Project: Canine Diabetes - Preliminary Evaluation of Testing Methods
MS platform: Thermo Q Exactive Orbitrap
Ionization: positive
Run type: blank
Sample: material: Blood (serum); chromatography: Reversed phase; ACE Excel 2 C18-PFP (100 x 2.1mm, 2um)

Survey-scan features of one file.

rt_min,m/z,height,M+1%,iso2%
9.07,83.517,2.2e5,-,-
9.07,183.101,1.0e5,-,-
9.08,79.018,2.8e5,-,-
9.08,77.999,1.5e5,-,-
9.09,91.504,9.1e4,-,-
9.09,363.237,1.8e5,22,-
9.10,83.517,2.1e5,-,-
9.10,77.999,1.4e5,-,-
9.11,91.504,9.7e4,-,-
9.11,82.019,1.1e5,-,-
9.12,79.018,3.1e5,-,-
9.12,83.517,2.2e5,-,-
9.12,152.947,1.0e5,-,-
9.12,82.537,4.5e5,-,-
9.12,91.504,9.3e4,-,-
9.13,277.104,9.2e4,-,-
9.13,99.014,2.8e5,-,-
9.14,329.156,1.9e5,16,-
9.14,102.007,3.0e5,-,-
9.14,79.018,2.6e5,-,-
9.14,73.532,1.6e5,-,-
9.15,88.509,1.3e5,-,-
9.16,82.022,6.2e5,-,-
9.16,269.136,1.3e5,10,-
9.16,77.999,1.5e5,-,-
9.16,183.138,1.1e5,-,-
9.17,223.130,1.0e5,-,-
9.17,177.127,2.3e5,12,-
9.17,82.019,1.0e5,-,-
9.18,102.062,2.6e5,-,-
9.18,95.044,2.5e5,-,-
9.18,73.532,1.4e5,-,-
9.19,199.130,1.5e5,-,-
9.19,321.144,6.6e5,21,5
9.19,177.148,1.1e5,-,-
9.19,221.091,9.6e4,-,-
9.19,88.509,9.2e4,-,-
9.20,82.022,6.3e5,-,-
9.20,77.998,1.5e5,-,-
9.20,102.141,1.0e5,-,-
9.20,186.149,9.6e4,-,-
9.20,91.504,9.6e4,-,-
9.21,208.130,1.5e5,-,-
9.21,90.009,1.0e5,-,-
9.21,101.925,9.9e4,-,-
9.22,143.551,1.1e5,-,-
9.22,189.112,4.0e5,11,-
9.22,175.573,3.2e5,20,-
9.22,83.517,2.1e5,-,-
9.22,268.085,1.7e5,7,-
9.22,125.096,1.6e5,-,-
9.22,91.504,9.3e4,-,-
9.22,79.018,2.9e5,-,-
9.22,73.532,1.6e5,-,-
9.22,134.546,9.9e4,-,-
9.23,293.076,1.0e5,-,-
9.24,83.517,2.3e5,-,-
9.25,82.022,6.2e5,-,-
9.26,73.532,1.4e5,-,-
9.27,88.076,2.4e5,-,-
9.27,95.044,2.2e5,-,-
9.27,83.517,2.3e5,-,-
9.27,77.999,1.3e5,-,-
9.27,73.532,1.2e5,-,-
9.27,91.504,1.0e5,-,-
9.28,155.106,1.5e5,-,-
9.28,109.101,1.3e5,-,-
9.28,147.062,1.2e5,-,-
9.28,279.120,2.5e5,16,-
9.28,274.164,1.5e5,-,-
9.30,79.018,2.9e5,-,-
9.30,73.532,1.5e5,-,-
9.31,82.022,6.0e5,-,-
9.31,91.504,9.9e4,-,-
9.31,193.131,9.9e4,-,-
9.31,256.169,9.2e4,-,-
9.31,82.537,4.0e5,-,-
9.31,205.060,1.4e5,-,-
9.31,155.047,8.6e4,-,-
9.32,95.044,2.6e5,-,-
9.32,193.973,2.0e5,-,-
9.32,186.018,1.8e5,-,-
9.32,73.532,1.3e5,-,-
9.33,77.999,1.5e5,-,-
9.34,90.507,2.4e5,-,-
9.34,83.517,2.2e5,-,-
9.34,88.509,9.9e4,-,-
9.34,156.067,2.5e5,23,-
9.34,236.185,1.9e5,13,-
9.34,90.548,1.0e5,-,-
9.35,131.107,5.5e5,8,-
9.35,79.018,2.9e5,-,-
9.35,185.023,3.9e5,-,-
9.35,73.065,2.0e5,-,-
9.35,222.169,9.8e4,-,-
9.35,158.539,9.5e4,-,-
9.35,170.046,3.7e5,11,-
9.35,149.533,2.2e5,-,-
9.35,159.065,2.1e5,-,-
9.35,241.068,1.3e5,-,-
9.36,82.537,3.9e5,-,-
9.36,73.532,1.4e5,-,-
9.37,82.022,6.0e5,-,-
9.37,83.517,2.3e5,-,-
9.37,82.537,4.4e5,-,-
9.38,201.112,9.7e4,-,-
9.38,95.044,2.7e5,-,-
9.38,90.507,2.6e5,-,-
9.38,91.504,1.1e5,-,-
9.39,79.018,2.7e5,-,-
9.39,101.925,9.5e4,-,-
9.39,251.161,2.6e5,14,-
9.39,83.517,2.2e5,-,-
9.39,251.125,2.0e5,12,-
9.39,73.532,1.3e5,-,-
9.39,211.169,9.8e4,-,-
9.40,102.006,3.1e5,-,-
9.40,103.037,2.4e5,-,-
9.40,88.509,1.1e5,-,-
9.41,95.044,2.9e5,-,-
9.42,102.141,1.1e5,-,-
9.42,73.532,1.4e5,-,-
9.43,82.022,6.3e5,-,-
9.43,91.504,1.0e5,-,-
9.44,267.120,2.3e5,16,-
9.44,73.532,1.7e5,-,-
9.45,95.044,2.7e5,-,-
9.45,367.268,1.1e5,29,-
9.45,216.159,2.8e5,12,-
9.45,79.018,2.6e5,-,-
9.45,91.524,1.6e5,-,-
9.45,73.532,1.4e5,-,-
9.45,198.148,1.9e5,-,-
9.45,389.250,1.5e5,24,-
9.46,384.295,1.9e5,21,-
9.46,82.019,1.5e5,-,-
9.46,91.504,1.0e5,-,-
9.46,345.226,3.9e5,21,-
9.47,212.604,2.1e5,-,-
9.47,155.059,1.3e5,11,-
9.47,367.208,8.6e4,-,-
9.47,79.018,2.4e5,-,-
9.47,239.125,2.9e5,-,-
9.48,73.532,1.4e5,-,-
9.48,214.122,1.1e5,-,-
9.49,327.216,2.7e5,18,-
9.49,91.504,1.1e5,-,-
9.50,95.044,2.9e5,-,-
9.50,88.509,1.2e5,-,-
9.50,82.537,3.5e5,-,-
9.50,79.018,2.3e5,-,-
9.51,83.517,2.3e5,-,-
9.51,221.091,2.3e5,13,-
9.51,73.532,1.6e5,-,-
9.52,82.537,3.9e5,-,-
9.52,95.044,2.5e5,-,-
9.53,83.517,2.4e5,-,-
9.54,95.044,2.5e5,-,-
9.54,91.504,8.7e4,-,-
9.54,82.022,5.9e5,-,-
9.54,218.211,3.1e5,14,-
9.55,79.018,2.4e5,-,-
9.55,103.532,1.3e5,-,-
9.56,82.537,3.8e5,-,-
9.56,79.018,2.5e5,-,-
9.57,82.537,3.4e5,-,-
9.58,82.022,6.1e5,-,-
9.58,73.532,1.6e5,-,-
9.59,92.522,5.1e5,-,-
9.59,79.018,2.2e5,-,-
9.60,102.007,3.1e5,-,-
9.60,91.504,1.2e5,-,-
9.61,83.517,2.5e5,-,-
9.61,305.123,9.2e4,-,-
9.61,73.532,1.5e5,-,-
9.61,169.086,1.1e5,-,-
9.62,95.044,2.6e5,-,-
9.62,295.151,1.3e5,18,-
9.62,73.532,1.4e5,-,-
9.62,88.509,1.1e5,-,-
9.63,214.122,1.2e5,-,-
9.63,146.499,9.8e4,-,-
9.63,176.106,9.8e4,-,-
9.63,83.517,2.3e5,-,-
9.63,345.226,2.3e5,20,-
9.64,73.532,1.4e5,-,-
9.64,126.005,8.8e4,-,-
9.65,88.509,1.2e5,-,-
9.65,89.008,1.1e5,-,-
9.65,161.096,9.7e4,-,-
9.65,91.504,1.2e5,-,-
9.65,143.143,9.4e4,-,-
9.66,77.999,1.4e5,-,-
9.67,246.133,1.3e5,-,-
9.67,251.088,1.1e5,-,-
9.67,82.022,6.3e5,-,-
9.68,89.008,1.1e5,-,-
9.68,88.509,1.3e5,-,-
9.69,295.151,3.5e5,13,-
9.69,147.062,2.7e5,-,-
9.69,91.504,1.3e5,-,-
9.69,82.537,3.9e5,-,-
9.70,233.174,3.1e5,-,-
9.70,255.156,2.2e5,16,-
9.70,83.517,2.4e5,-,-
9.70,77.998,1.5e5,-,-
9.70,102.141,8.8e4,-,-
9.71,95.044,2.6e5,-,-
9.71,253.141,9.4e4,-,-
9.71,82.518,8.6e4,-,-
9.71,90.009,9.9e4,-,-
9.72,82.022,5.9e5,-,-
9.73,90.507,3.3e5,-,-
9.73,77.999,1.7e5,-,-
9.73,88.509,1.0e5,-,-
9.74,73.532,1.4e5,-,-
9.75,135.080,1.2e5,-,-
9.76,79.018,2.3e5,-,-
9.76,141.127,1.6e5,-,-
9.76,211.096,1.3e5,-,-
9.76,82.022,5.9e5,-,-
9.76,83.517,2.4e5,-,-
9.76,149.059,1.7e5,-,-
9.76,90.507,3.3e5,-,-
9.76,99.014,2.8e5,-,-
9.77,82.022,6.1e5,-,-
9.78,90.008,1.0e5,-,-
9.79,102.532,6.5e5,-,-
9.79,82.537,3.3e5,-,-
9.79,88.509,9.9e4,-,-
9.79,157.122,1.0e5,-,-
9.80,79.018,2.3e5,-,-
9.81,295.151,1.8e5,21,-
9.82,77.998,1.3e5,-,-
9.82,88.509,8.7e4,-,-
9.82,82.537,3.6e5,-,-
9.82,104.532,1.7e5,-,-
9.82,173.117,8.7e4,-,-
9.83,102.007,2.9e5,-,-
9.84,77.999,1.4e5,-,-
9.84,162.067,3.4e5,15,-
9.85,83.517,2.4e5,-,-
9.85,203.127,1.3e5,-,-
9.86,79.018,2.3e5,-,-
9.86,95.044,2.7e5,-,-
9.86,171.138,1.4e5,-,-
9.86,73.532,1.5e5,-,-
9.86,91.504,1.4e5,-,-
9.87,82.537,3.4e5,-,-
9.87,327.216,2.4e5,24,-
9.87,89.008,1.2e5,-,-
9.87,153.127,9.1e4,-,-
9.88,102.142,9.7e4,-,-
9.89,83.517,2.1e5,-,-
9.89,130.522,8.8e4,-,-
9.89,95.044,2.6e5,-,-
9.91,442.337,2.3e5,25,-
9.91,83.517,2.2e5,-,-
9.91,141.127,1.3e5,-,-
9.91,88.509,1.1e5,-,-
9.91,91.504,1.5e5,-,-
9.92,77.999,1.4e5,-,-
9.92,447.292,8.9e4,-,-
9.92,263.161,1.4e5,-,-
9.92,88.509,9.5e4,-,-
9.93,223.169,3.9e5,-,-
9.93,90.507,3.5e5,-,-
9.93,327.216,2.7e5,20,-
9.93,79.018,2.3e5,-,-
9.93,205.158,1.2e5,18,-
9.94,82.537,3.7e5,-,-
9.94,222.146,3.4e5,13,-
9.94,91.504,1.4e5,-,-
9.94,261.159,1.1e5,28,-
9.95,205.097,1.3e5,-,-
9.96,83.517,2.2e5,-,-
9.96,191.104,1.2e5,-,-
9.96,79.018,2.3e5,-,-
9.96,293.076,1.6e5,17,-
9.97,295.151,1.1e5,-,-
9.97,82.019,1.2e5,-,-
9.97,101.925,1.1e5,-,-
9.97,152.016,9.0e4,-,-
9.98,79.018,2.5e5,-,-
9.98,102.141,1.2e5,-,-
9.98,90.009,1.0e5,-,-
9.99,160.032,8.7e4,-,-
9.99,201.570,3.5e5,23,-
9.99,175.535,3.0e5,-,-
9.99,152.046,2.9e5,-,-
9.99,84.058,1.2e5,-,-
10.00,200.164,4.4e5,15,-
10.00,343.125,3.5e5,16,-
10.00,402.132,2.7e5,19,-
10.00,152.560,2.1e5,30,-
10.00,882.331,1.9e5,50,-
10.00,160.549,1.8e5,-,-
10.00,182.544,1.4e5,-,-
10.00,98.096,1.0e5,-,-
10.00,121.065,9.0e4,-,-
10.00,164.068,2.9e5,23,-
10.00,441.670,2.4e5,52,-
10.00,277.026,1.7e5,-,-
10.00,160.530,1.7e5,-,-
10.00,582.232,1.3e5,85,-
10.00,91.054,1.3e5,-,-
10.00,301.106,1.2e5,38,-
10.00,193.044,1.1e5,-,-
10.00,77.038,1.0e5,-,-
10.00,379.079,9.4e4,-,-
10.00,164.047,9.2e4,-,-
10.00,118.065,8.8e4,-,-
10.00,119.049,6.5e5,8,-
10.00,273.075,6.5e5,28,-
10.00,147.044,6.2e5,11,-
10.00,159.530,5.0e5,-,-
10.00,304.115,4.8e5,16,-
10.00,223.049,4.4e5,24,-
10.00,346.070,3.4e5,18,-
10.00,607.222,3.1e5,34,-
10.00,601.206,3.0e5,31,-
10.00,305.043,3.0e5,-,-
10.00,107.048,2.8e5,-,-
10.00,413.638,2.5e5,37,-
10.00,377.078,2.4e5,-,-
10.00,131.031,2.3e5,-,-
10.00,385.607,2.3e5,35,-
10.00,357.575,2.2e5,45,-
10.00,361.106,2.1e5,-,-
10.00,132.512,1.9e5,-,-
10.00,208.060,1.8e5,-,-
10.00,181.044,1.7e5,-,-
10.00,401.100,1.7e5,30,-
10.00,501.153,1.4e5,21,-
10.00,489.080,1.3e5,-,-
10.00,143.555,1.2e5,-,-
10.00,382.056,1.1e5,-,-
10.00,168.535,1.1e5,-,-
10.00,563.258,9.3e4,-,-
10.00,182.337,9.0e4,-,-
10.00,617.177,8.8e4,-,-
10.01,366.085,3.2e5,-,-
10.01,326.096,2.6e5,20,-
10.01,165.550,1.1e5,34,-
10.01,230.175,4.2e5,14,-
10.01,252.156,2.7e5,-,-
10.01,212.164,2.1e5,-,-
10.01,140.036,1.8e5,-,-
10.01,91.504,1.3e5,-,-
10.02,83.517,1.7e5,-,-
10.02,79.018,2.2e5,-,-
10.02,377.185,1.9e5,22,-
10.02,197.153,9.4e4,-,-
10.02,169.122,1.7e5,-,-
10.03,203.081,4.8e5,16,-
10.03,247.071,3.5e5,15,-
10.03,321.144,2.3e5,17,-
10.03,216.195,2.2e5,-,-
10.03,151.111,1.3e5,-,-
10.03,157.122,1.3e5,-,-
10.03,213.110,9.1e4,-,-
10.03,238.177,1.5e5,-,-
10.04,223.169,2.6e5,-,-
10.04,73.532,1.5e5,-,-
10.04,89.008,1.2e5,-,-
10.05,263.161,2.7e5,-,-
10.05,162.076,1.6e5,-,-
10.05,90.008,1.0e5,-,-
10.05,103.031,4.5e5,-,-
10.05,349.257,1.7e5,-,-
10.05,214.619,1.6e5,-,-
10.05,130.509,1.2e5,-,-
10.05,146.499,1.1e5,-,-
10.05,77.999,1.2e5,-,-
10.05,90.548,8.6e4,-,-
10.06,73.532,1.6e5,-,-
10.07,82.537,3.7e5,-,-
10.07,83.517,2.3e5,-,-
10.07,237.109,1.9e5,13,-
10.08,323.145,1.1e5,-,-
10.08,91.504,1.6e5,-,-
10.08,191.104,1.2e5,-,-
10.08,102.008,3.1e5,-,-
10.08,104.532,1.5e5,-,-
10.08,88.509,1.2e5,-,-
10.09,95.044,2.8e5,-,-
10.09,89.008,1.3e5,-,-
10.09,73.532,1.5e5,-,-
10.09,102.141,1.5e5,-,-
10.10,101.928,1.1e5,-,-
10.10,77.998,1.1e5,-,-
10.11,295.151,1.0e5,-,-
10.12,225.111,9.9e4,-,-
10.12,95.044,2.9e5,-,-
10.12,99.014,2.5e5,-,-
10.12,183.138,9.6e4,-,-
10.13,79.018,2.1e5,-,-
10.13,186.018,1.5e5,-,-
10.13,162.076,1.1e5,-,-
10.14,83.517,2.1e5,-,-
